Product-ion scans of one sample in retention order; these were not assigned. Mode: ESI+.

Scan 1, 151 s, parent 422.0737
'155.039' '23'
'189.027' '60'
'228.920' '14'
'233.150' '16'
'234.995' '13'
'238.933' '15'
'259.082' '54'
'286.041' '12'
'404.118' '13'
'422.077' '100'

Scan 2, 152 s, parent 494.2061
'125.007' '11'
'309.108' '25'
'326.131' '15'
'355.104' '21'
'357.175' '22'
'370.178' '17'
'403.157' '17'
'449.150' '45'
'450.153' '13'
'494.208' '100'

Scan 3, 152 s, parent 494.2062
'125.006' '13'
'249.930' '10'
'309.113' '13'
'326.113' '14'
'370.176' '21'
'403.151' '16'
'404.160' '12'
'449.141' '28'
'450.153' '18'
'494.208' '100'

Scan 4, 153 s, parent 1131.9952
'176.049' '19'
'177.052' '5'
'191.118' '6'
'224.098' '7'
'225.101' '7'
'270.089' '12'
'315.148' '100'
'316.151' '16'
'449.026' '4'
'1132.000' '17'

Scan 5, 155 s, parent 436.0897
'138.013' '19'
'155.038' '71'
'156.040' '13'
'169.096' '5'
'176.053' '6'
'189.026' '53'
'191.024' '7'
'259.078' '23'
'316.158' '7'
'436.088' '100'

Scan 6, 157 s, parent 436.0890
'113.019' '4'
'138.012' '5'
'155.039' '56'
'156.044' '4'
'169.099' '6'
'189.027' '42'
'210.058' '4'
'242.052' '6'
'259.080' '23'
'436.090' '100'

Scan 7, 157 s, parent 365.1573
'153.057' '2'
'247.130' '6'
'305.159' '13'
'363.163' '100'
'365.159' '13'

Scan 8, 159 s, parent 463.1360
'126.092' '16'
'138.012' '8'
'155.039' '28'
'189.026' '59'
'191.021' '9'
'259.079' '30'
'338.054' '11'
'340.050' '6'
'384.166' '6'
'463.136' '100'

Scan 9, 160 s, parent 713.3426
'121.029' '31'
'167.032' '20'
'197.046' '31'
'204.087' '36'
'211.143' '16'
'274.092' '100'
'292.103' '37'
'421.280' '18'
'495.182' '29'
'656.358' '34'

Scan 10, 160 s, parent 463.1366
'84.080' '9'
'113.013' '8'
'126.092' '49'
'155.038' '58'
'189.027' '83'
'259.083' '27'
'261.075' '9'
'338.054' '17'
'384.167' '17'
'463.136' '100'

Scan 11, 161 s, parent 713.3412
'126.054' '21'
'186.077' '17'
'196.059' '13'
'204.086' '30'
'215.051' '15'
'232.083' '14'
'274.091' '100'
'292.101' '30'
'486.777' '11'
'656.360' '24'

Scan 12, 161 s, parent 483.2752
'124.073' '9'
'125.006' '8'
'130.064' '9'
'138.092' '33'
'156.079' '11'
'188.047' '32'
'282.094' '9'
'327.148' '100'
'328.153' '19'
'483.271' '32'

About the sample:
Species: Homo sapiens
Mass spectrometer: maXis
Study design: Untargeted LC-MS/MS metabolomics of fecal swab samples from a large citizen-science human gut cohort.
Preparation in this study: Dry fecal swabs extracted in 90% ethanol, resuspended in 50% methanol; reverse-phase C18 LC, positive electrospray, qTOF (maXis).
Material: feces
Clinical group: unhealthy (not otherwise specified)
Extract: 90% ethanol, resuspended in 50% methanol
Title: AmericanGut3K dataset
MassIVE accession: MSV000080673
